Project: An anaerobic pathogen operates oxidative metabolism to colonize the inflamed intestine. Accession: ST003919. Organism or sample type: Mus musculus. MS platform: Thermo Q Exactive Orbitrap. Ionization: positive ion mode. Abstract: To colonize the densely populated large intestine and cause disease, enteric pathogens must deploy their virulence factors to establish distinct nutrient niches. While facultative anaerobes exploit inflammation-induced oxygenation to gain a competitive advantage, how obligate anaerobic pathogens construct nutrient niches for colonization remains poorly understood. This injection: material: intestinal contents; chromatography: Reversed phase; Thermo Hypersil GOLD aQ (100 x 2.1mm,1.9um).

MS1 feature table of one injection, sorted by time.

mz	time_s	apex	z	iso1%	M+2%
428.3004	858	2.2e6	1	25	3
83.0608	858	2.1e6	1	1	-
383.3265	859	1.1e6	1	23	3
118.0861	860	2.6e6	-	-	-
361.2846	860	1.3e6	1	24	3
466.3162	862	1.0e6	1	28	4
553.2940	864	4.0e6	1	30	5
118.0861	865	2.5e6	-	-	-
83.0608	865	1.8e6	-	-	-
118.0861	867	2.5e6	-	-	-
118.0861	868	2.5e6	-	-	-
382.2585	868	9.5e5	1	22	3
118.0861	869	2.6e6	-	-	-
118.0861	871	2.6e6	-	-	-
83.0608	871	1.8e6	-	-	-
158.1539	872	4.9e6	1	10	1
250.1776	872	1.7e6	-	-	-
84.0812	873	8.9e6	-	-	-
83.0608	873	1.9e6	-	-	-
83.0608	875	1.9e6	-	-	-
273.2535	875	5.2e6	1	16	-
250.1777	876	2.8e6	1	14	-
83.0608	877	2.0e6	1	1	-
279.0932	877	3.5e6	1	19	1
118.0861	878	2.5e6	-	-	-
118.0861	880	2.7e6	-	-	-
959.5202	880	3.1e6	1	53	17
118.0861	881	2.5e6	-	-	-
430.3162	882	1.4e6	1	21	4
344.1888	882	1.0e6	1	16	5
118.0861	884	2.4e6	-	-	-
468.1910	884	1.4e6	1	22	3
451.1643	884	1.3e6	1	20	3
84.0812	885	8.9e6	-	-	-
83.0608	888	2.1e6	-	-	-
272.1855	888	1.7e6	-	-	-
300.2168	888	1.5e6	1	16	-
255.1590	888	1.3e6	1	14	-
441.3725	888	1.1e6	1	31	-
118.0861	889	2.9e6	-	-	-
104.8347	889	1.0e6	-	-	-
426.3211	889	9.2e5	1	22	-
80.0498	889	8.7e5	-	-	-
104.8342	890	1.0e6	-	-	-
965.5075	890	2.2e6	-	-	-
74.0964	890	1.2e6	-	-	-
118.0861	891	3.0e6	1	6	-
966.5110	891	1.1e6	-	-	-
118.0861	892	2.8e6	-	-	-
118.0862	892	2.6e6	-	-	-
235.1693	892	1.1e6	-	-	-
84.0812	893	7.9e6	-	-	-
235.1693	894	1.9e6	1	17	2
84.0812	894	8.4e6	1	0	-
84.0812	895	8.7e6	-	-	-
555.3097	895	1.1e6	1	32	6
118.0861	896	2.6e6	-	-	-
355.2629	896	1.2e6	1	26	4
373.2735	897	2.4e6	1	26	3
454.3524	897	1.4e6	1	27	4
546.3095	898	2.6e6	1	28	4
118.0861	898	2.6e6	-	-	-
74.0964	898	1.9e6	-	-	-
80.0498	898	8.6e5	-	-	-
84.0812	900	8.6e6	-	-	-
118.0861	901	2.8e6	-	-	-
74.0964	902	2.0e6	-	-	-
913.5150	902	7.4e6	1	54	16
441.3725	902	2.2e6	1	33	-
423.3619	902	1.4e6	1	33	5
935.4969	902	9.9e5	1	50	15
118.0861	902	2.8e6	-	-	-
219.1872	902	8.5e5	1	14	2
358.2585	903	1.1e6	1	21	-
797.4677	905	2.6e6	1	46	14
83.0608	905	2.1e6	-	-	-
74.0964	906	2.0e6	-	-	-
74.0964	907	2.0e6	-	-	-
118.0861	907	2.5e6	-	-	-
118.0862	908	2.5e6	-	-	-
548.3252	908	1.1e6	1	32	4
74.0964	908	3.0e6	1	7	-
343.2954	909	3.4e6	1	20	-
118.0861	909	2.6e6	-	-	-
451.1643	909	2.8e6	1	20	3
468.1910	909	1.7e6	1	20	3
230.2479	909	1.3e6	1	15	2
118.0861	910	2.7e6	-	-	-
118.0861	910	2.4e6	-	-	-
84.0812	911	8.9e6	-	-	-
118.0861	911	2.5e6	-	-	-
74.0964	911	3.3e6	-	-	-
83.0608	911	2.1e6	-	-	-
767.4573	912	8.7e5	1	46	10
290.2688	912	7.1e6	1	16	1
74.0964	913	2.8e6	-	-	-
456.3318	913	1.1e6	1	28	4
84.0812	913	9.1e6	-	-	-
466.1754	914	1.2e6	1	21	3
84.0812	914	9.1e6	-	-	-
432.2380	915	2.0e6	1	26	-
404.2066	915	1.3e6	1	24	3
80.0498	916	8.7e5	-	-	-
84.0812	917	9.1e6	1	0	-
74.0964	917	2.0e6	-	-	-
84.0812	918	8.6e6	-	-	-
118.0862	918	2.3e6	-	-	-
118.0861	920	2.6e6	-	-	-
84.0812	921	8.6e6	-	-	-
118.0860	921	2.2e6	-	-	-
84.0812	921	8.4e6	-	-	-
83.0608	921	1.7e6	-	-	-
118.0862	922	2.2e6	-	-	-
83.0609	922	1.7e6	-	-	-
83.0608	923	1.7e6	-	-	-
118.0861	924	2.4e6	-	-	-
410.2900	924	1.2e6	1	23	3
118.0861	925	2.2e6	-	-	-
83.0609	926	2.0e6	-	-	-
364.2116	926	1.1e6	1	21	3
336.1804	926	1.2e6	1	21	-
118.0861	927	2.1e6	-	-	-
84.0812	927	8.8e6	-	-	-
488.2754	928	3.2e6	1	30	5
83.0608	929	1.8e6	-	-	-
84.0812	930	8.8e6	-	-	-
118.0861	930	2.4e6	-	-	-
84.0812	931	7.9e6	-	-	-
84.0812	931	8.5e6	-	-	-
118.0862	932	2.1e6	-	-	-
172.1695	932	1.5e6	1	11	-
84.0812	933	8.1e6	-	-	-
118.0861	933	2.2e6	-	-	-
84.0812	934	9.0e6	1	5	-
83.0608	934	2.0e6	-	-	-
80.0497	934	9.3e5	-	-	-
214.2528	935	1.7e6	1	17	-
74.0963	936	1.6e6	-	-	-
84.0812	937	9.2e6	-	-	-
568.3112	938	9.4e5	1	34	7
80.0497	938	9.2e5	-	-	-
118.0860	938	2.3e6	-	-	-
315.2528	938	1.4e6	1	20	2
297.2422	938	8.9e5	1	21	-
272.2582	939	1.2e6	1	17	-
118.0861	939	2.5e6	-	-	-
84.0812	939	7.7e6	-	-	-
84.0812	940	7.7e6	-	-	-
83.0608	941	1.8e6	-	-	-
118.0861	942	2.4e6	-	-	-
84.0812	942	8.2e6	-	-	-
230.2478	943	6.8e6	1	15	1
84.0812	944	7.4e6	-	-	-
118.0861	944	2.4e6	-	-	-
74.0964	945	1.6e6	-	-	-
118.0861	945	2.2e6	-	-	-
83.0608	945	1.8e6	-	-	-
84.0812	946	8.5e6	-	-	-
84.0812	947	8.3e6	1	0	-
118.0861	948	2.3e6	-	-	-
118.0861	949	2.3e6	-	-	-
74.0964	949	1.6e6	-	-	-
80.0497	949	9.5e5	-	-	-
84.0812	950	8.8e6	-	-	-
83.0608	950	2.0e6	-	-	-
74.0964	950	1.7e6	-	-	-
118.0861	952	2.3e6	-	-	-
84.0812	953	8.2e6	-	-	-
74.0963	953	1.6e6	-	-	-
83.0609	953	1.4e6	-	-	-
84.0812	953	7.7e6	-	-	-
74.0964	954	1.6e6	-	-	-
84.0812	954	8.2e6	-	-	-
84.0812	955	8.3e6	-	-	-
83.0608	955	1.8e6	-	-	-
74.0964	957	1.7e6	-	-	-
84.0812	958	7.8e6	-	-	-
118.0861	958	2.2e6	-	-	-
118.0862	958	2.1e6	-	-	-
74.0964	958	1.8e6	-	-	-
84.0812	959	8.0e6	-	-	-
84.0812	959	7.5e6	-	-	-
118.0861	960	2.2e6	-	-	-
74.0964	960	1.7e6	-	-	-
84.0812	962	7.4e6	-	-	-
84.0812	962	8.0e6	-	-	-
118.0861	962	2.3e6	-	-	-
84.0812	963	7.7e6	-	-	-
84.0812	964	7.9e6	-	-	-
118.0861	964	2.4e6	-	-	-
74.0964	965	2.0e6	-	-	-
432.2508	965	1.8e6	1	21	3
387.1928	965	1.4e6	1	20	2
118.0862	966	2.2e6	-	-	-
84.0812	966	7.8e6	-	-	-
74.0963	966	1.9e6	-	-	-
83.0608	966	1.9e6	-	-	-
74.0964	967	1.9e6	-	-	-
84.0812	967	7.9e6	-	-	-
460.2691	967	1.1e6	1	28	5
